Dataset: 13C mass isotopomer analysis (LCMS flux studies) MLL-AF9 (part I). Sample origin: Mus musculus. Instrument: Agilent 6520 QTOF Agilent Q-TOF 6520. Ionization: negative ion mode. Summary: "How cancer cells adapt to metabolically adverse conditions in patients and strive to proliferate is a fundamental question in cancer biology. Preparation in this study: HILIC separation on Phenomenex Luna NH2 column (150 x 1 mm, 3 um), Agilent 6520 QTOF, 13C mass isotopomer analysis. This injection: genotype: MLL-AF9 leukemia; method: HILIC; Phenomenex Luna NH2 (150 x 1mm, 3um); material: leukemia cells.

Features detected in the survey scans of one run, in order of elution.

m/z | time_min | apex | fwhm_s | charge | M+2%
644.028 | 15.11 | 2.0e3 | 9 | - | -
336.897 | 15.11 | 1.7e3 | 14 | - | -
614.113 | 15.13 | 5.5e3 | 4 | 1 | -
632.068 | 15.13 | 3.0e3 | 9 | 1 | 28
291.082 | 15.13 | 2.7e3 | 7 | - | -
362.003 | 15.13 | 2.1e3 | 8 | - | -
303.533 | 15.13 | 1.7e3 | 6 | - | -
344.977 | 15.13 | 1.3e3 | 4 | - | -
710.045 | 15.15 | 2.8e3 | 11 | 1 | 28
762.031 | 15.15 | 1.9e3 | 6 | - | -
917.826 | 15.15 | 1.8e3 | 8 | 3 | -
276.976 | 15.15 | 1.5e3 | 7 | - | -
806.129 | 15.15 | 1.5e3 | 8 | - | -
304.056 | 15.15 | 1.3e3 | 10 | - | -
272.962 | 15.15 | 1.3e3 | 5 | - | -
384.982 | 15.16 | 5.0e3 | 10 | - | -
684.050 | 15.16 | 4.7e3 | 7 | - | -
710.047 | 15.16 | 2.9e3 | 9 | 1 | 27
213.015 | 15.16 | 2.9e3 | 6 | - | -
195.009 | 15.16 | 2.2e3 | 7 | - | -
788.028 | 15.16 | 1.5e3 | 7 | - | -
402.995 | 15.18 | 1.7e3 | 8 | - | -
917.914 | 15.18 | 1.2e3 | 5 | 1 | -
323.028 | 15.20 | 4.8e3 | 8 | - | -
618.085 | 15.20 | 3.5e3 | 9 | 1 | -
726.022 | 15.20 | 1.9e3 | 6 | - | -
310.984 | 15.20 | 1.8e3 | 4 | - | -
476.063 | 15.20 | 1.5e3 | 9 | - | -
524.048 | 15.21 | 1.9e3 | 11 | - | -
404.041 | 15.23 | 4.9e3 | 11 | - | -
684.998 | 15.23 | 4.2e3 | 5 | - | -
522.041 | 15.23 | 2.8e3 | 9 | - | -
687.002 | 15.23 | 2.8e3 | 6 | - | -
175.936 | 15.23 | 1.9e3 | 8 | - | -
643.020 | 15.23 | 1.6e3 | 8 | - | -
78.958 | 15.23 | 1.6e3 | 15 | - | -
146.042 | 15.23 | 1.4e3 | 18 | - | -
706.978 | 15.23 | 1.3e3 | 8 | - | -
216.907 | 15.25 | 5.4e3 | 6 | - | -
306.990 | 15.25 | 2.1e3 | 12 | - | -
283.023 | 15.25 | 1.2e3 | 6 | - | -
156.926 | 15.26 | 5.3e3 | 5 | - | -
194.924 | 15.26 | 4.5e3 | 5 | - | -
268.971 | 15.26 | 4.2e3 | 8 | - | -
176.932 | 15.26 | 4.0e3 | 8 | - | -
212.961 | 15.26 | 3.2e3 | 8 | - | -
398.014 | 15.26 | 2.3e3 | 5 | - | -
118.940 | 15.26 | 1.3e3 | 9 | - | -
386.997 | 15.28 | 5.2e3 | 6 | 1 | -
523.046 | 15.28 | 3.2e3 | 7 | - | -
254.911 | 15.28 | 1.8e3 | 10 | - | -
480.067 | 15.28 | 1.7e3 | 7 | - | -
401.021 | 15.28 | 1.4e3 | 8 | 1 | -
302.052 | 15.28 | 1.3e3 | 10 | - | -
356.988 | 15.30 | 6.0e3 | 7 | - | -
358.993 | 15.30 | 3.1e3 | 7 | - | -
419.013 | 15.30 | 2.9e3 | 6 | - | -
348.955 | 15.30 | 2.3e3 | 5 | - | -
243.024 | 15.30 | 2.0e3 | 8 | - | -
349.052 | 15.30 | 1.6e3 | 9 | - | -
253.912 | 15.30 | 1.6e3 | 10 | - | -
357.996 | 15.30 | 1.4e3 | 7 | - | -
217.003 | 15.30 | 1.3e3 | 27 | - | -
232.021 | 15.30 | 1.3e3 | 13 | - | -
319.040 | 15.31 | 5.0e3 | 9 | - | -
321.049 | 15.31 | 4.5e3 | 8 | - | -
286.967 | 15.31 | 2.9e3 | 10 | - | -
447.061 | 15.31 | 1.9e3 | 7 | 1 | -
188.962 | 15.33 | 3.3e3 | 5 | - | -
197.956 | 15.33 | 2.1e3 | 6 | - | -
367.005 | 15.33 | 1.7e3 | 8 | - | -
675.316 | 15.33 | 1.6e3 | 11 | - | -
211.075 | 15.33 | 1.3e3 | 15 | - | -
1173.575 | 15.33 | 1.2e3 | 7 | 1 | -
481.048 | 15.35 | 2.5e3 | 5 | - | -
264.020 | 15.35 | 2.4e3 | 5 | - | -
346.991 | 15.35 | 1.6e3 | 5 | - | -
336.998 | 15.36 | 2.1e3 | 11 | - | -
192.965 | 15.36 | 1.5e3 | 6 | - | -
316.979 | 15.38 | 5.0e3 | 9 | - | -
318.984 | 15.38 | 4.0e3 | 9 | - | -
198.997 | 15.38 | 3.9e3 | 11 | - | -
134.893 | 15.38 | 2.9e3 | 14 | - | -
259.921 | 15.38 | 2.1e3 | 31 | - | -
271.099 | 15.38 | 1.3e3 | 53 | - | -
195.030 | 15.38 | 1.3e3 | 8 | - | -
276.932 | 15.38 | 1.3e3 | 26 | - | -
719.350 | 15.40 | 3.4e3 | 9 | 3 | -
171.137 | 15.40 | 1.7e3 | 54 | - | -
173.101 | 15.40 | 1.5e3 | 47 | - | -
274.051 | 15.40 | 1.3e3 | 11 | - | -
193.050 | 15.40 | 1.2e3 | 26 | - | -
400.022 | 15.41 | 2.4e3 | 10 | - | -
582.071 | 15.41 | 2.3e3 | 6 | - | -
442.132 | 15.41 | 2.0e3 | 12 | - | -
431.054 | 15.41 | 1.9e3 | 8 | - | -
645.096 | 15.41 | 1.6e3 | 6 | - | -
345.083 | 15.41 | 1.3e3 | 5 | - | -
294.048 | 15.41 | 1.3e3 | 7 | - | -
470.140 | 15.41 | 1.3e3 | 7 | - | -
1079.530 | 15.43 | 5.4e3 | 9 | 2 | -
380.001 | 15.43 | 5.2e3 | 7 | - | -
200.985 | 15.43 | 2.5e3 | 7 | - | -
338.064 | 15.43 | 2.1e3 | 8 | - | -
314.904 | 15.43 | 1.5e3 | 20 | - | -
670.221 | 15.43 | 1.3e3 | 13 | - | -
378.098 | 15.43 | 1.2e3 | 15 | - | -
381.996 | 15.45 | 3.5e3 | 9 | - | -
77.040 | 15.45 | 1.5e3 | 7 | - | -
646.081 | 15.46 | 4.0e3 | 6 | - | -
168.990 | 15.46 | 2.4e3 | 23 | - | -
135.045 | 15.46 | 2.2e3 | 9 | - | -
179.035 | 15.46 | 1.9e3 | 8 | - | -
134.865 | 15.46 | 1.8e3 | 14 | - | -
324.944 | 15.48 | 3.2e3 | 19 | - | -
697.132 | 15.48 | 2.8e3 | 11 | 1 | -
345.010 | 15.48 | 2.4e3 | 8 | - | -
609.766 | 15.48 | 1.4e3 | 9 | 2 | -
280.023 | 15.50 | 4.7e3 | 8 | - | -
493.025 | 15.50 | 4.5e3 | 7 | 1 | 29
669.097 | 15.50 | 3.4e3 | 7 | - | -
630.111 | 15.50 | 3.0e3 | 8 | 1 | -
261.064 | 15.50 | 2.6e3 | 6 | - | -
383.992 | 15.50 | 2.2e3 | 9 | - | -
330.064 | 15.50 | 2.0e3 | 12 | - | -
556.958 | 15.50 | 1.3e3 | 9 | - | -
651.083 | 15.51 | 1.4e3 | 6 | 1 | -
692.073 | 15.53 | 5.1e3 | 8 | - | -
192.990 | 15.53 | 1.7e3 | 7 | - | -
235.179 | 15.53 | 1.7e3 | 30 | - | -
675.115 | 15.53 | 1.4e3 | 6 | - | -
773.061 | 15.53 | 1.3e3 | 8 | 1 | 44
246.967 | 15.55 | 2.0e3 | 13 | - | -
291.082 | 15.55 | 1.7e3 | 13 | - | -
730.060 | 15.55 | 1.6e3 | 6 | 1 | -
114.932 | 15.55 | 1.4e3 | 9 | - | -
134.046 | 15.56 | 5.7e3 | 10 | - | -
516.052 | 15.56 | 4.5e3 | 8 | - | -
653.139 | 15.56 | 3.9e3 | 9 | 1 | 18
509.121 | 15.56 | 3.0e3 | 11 | 2 | -
1019.252 | 15.56 | 2.6e3 | 7 | 1 | 29
368.036 | 15.56 | 2.6e3 | 9 | - | -
461.972 | 15.56 | 2.5e3 | 11 | 1 | 59
150.979 | 15.56 | 2.4e3 | 10 | - | -
1040.180 | 15.56 | 2.1e3 | 5 | - | -
408.022 | 15.56 | 1.7e3 | 12 | - | -
1062.163 | 15.56 | 1.3e3 | 6 | - | -
450.029 | 15.58 | 1.8e3 | 10 | - | -
428.051 | 15.58 | 1.8e3 | 9 | - | -
728.341 | 15.58 | 1.4e3 | 11 | 2 | -
948.399 | 15.60 | 4.1e3 | 9 | 1 | 26
304.043 | 15.60 | 3.2e3 | 7 | - | -
115.076 | 15.60 | 2.2e3 | 61 | - | -
419.991 | 15.60 | 1.3e3 | 10 | - | -
486.245 | 15.60 | 1.2e3 | 16 | - | -
115.003 | 15.61 | 4.2e3 | 7 | - | -
237.020 | 15.61 | 2.4e3 | 5 | - | -
148.991 | 15.61 | 1.9e3 | 6 | - | -
218.016 | 15.61 | 1.8e3 | 7 | - | -
194.905 | 15.61 | 1.7e3 | 28 | - | -
705.989 | 15.61 | 1.3e3 | 14 | - | -
238.022 | 15.63 | 1.7e3 | 5 | - | -
195.034 | 15.63 | 1.2e3 | 8 | - | -
668.790 | 15.65 | 2.1e3 | 8 | 2 | -
601.322 | 15.65 | 1.8e3 | 10 | 1 | -
178.840 | 15.65 | 1.5e3 | 44 | - | -
285.097 | 15.65 | 1.5e3 | 64 | - | -
136.935 | 15.66 | 3.6e3 | 60 | - | -
234.919 | 15.66 | 2.1e3 | 22 | - | -
423.029 | 15.66 | 1.7e3 | 10 | - | -
617.240 | 15.66 | 1.6e3 | 10 | - | -
120.013 | 15.66 | 1.3e3 | 13 | - | -
199.804 | 15.66 | 1.3e3 | 27 | - | -
134.865 | 15.68 | 2.3e3 | 14 | - | -
444.132 | 15.68 | 1.3e3 | 23 | - | -
458.183 | 15.70 | 3.9e3 | 5 | - | -
233.923 | 15.70 | 2.6e3 | 23 | - | -
442.133 | 15.70 | 2.5e3 | 26 | - | -
345.089 | 15.70 | 1.9e3 | 20 | - | -
636.245 | 15.70 | 1.6e3 | 40 | - | -
503.264 | 15.70 | 1.5e3 | 7 | - | -
195.031 | 15.70 | 1.5e3 | 24 | - | -
274.054 | 15.70 | 1.4e3 | 20 | - | -
247.040 | 15.71 | 6.2e3 | 24 | - | -
259.921 | 15.71 | 3.0e3 | 13 | - | -
85.029 | 15.71 | 2.2e3 | 9 | - | -
816.381 | 15.71 | 1.7e3 | 9 | - | -
817.366 | 15.71 | 1.5e3 | 8 | - | -
845.359 | 15.71 | 1.5e3 | 5 | 1 | -
311.910 | 15.71 | 1.4e3 | 19 | - | -
515.278 | 15.73 | 1.4e3 | 27 | - | -
286.910 | 15.75 | 4.2e3 | 23 | - | -
519.109 | 15.75 | 3.0e3 | 20 | 1 | 61
259.920 | 15.75 | 3.0e3 | 17 | - | -
160.839 | 15.75 | 1.7e3 | 8 | - | -
271.157 | 15.75 | 1.7e3 | 21 | - | -
1015.441 | 15.75 | 1.5e3 | 8 | 1 | -
214.913 | 15.75 | 1.4e3 | 25 | - | -
129.089 | 15.75 | 1.2e3 | 20 | - | -
257.924 | 15.76 | 3.6e3 | 23 | - | -
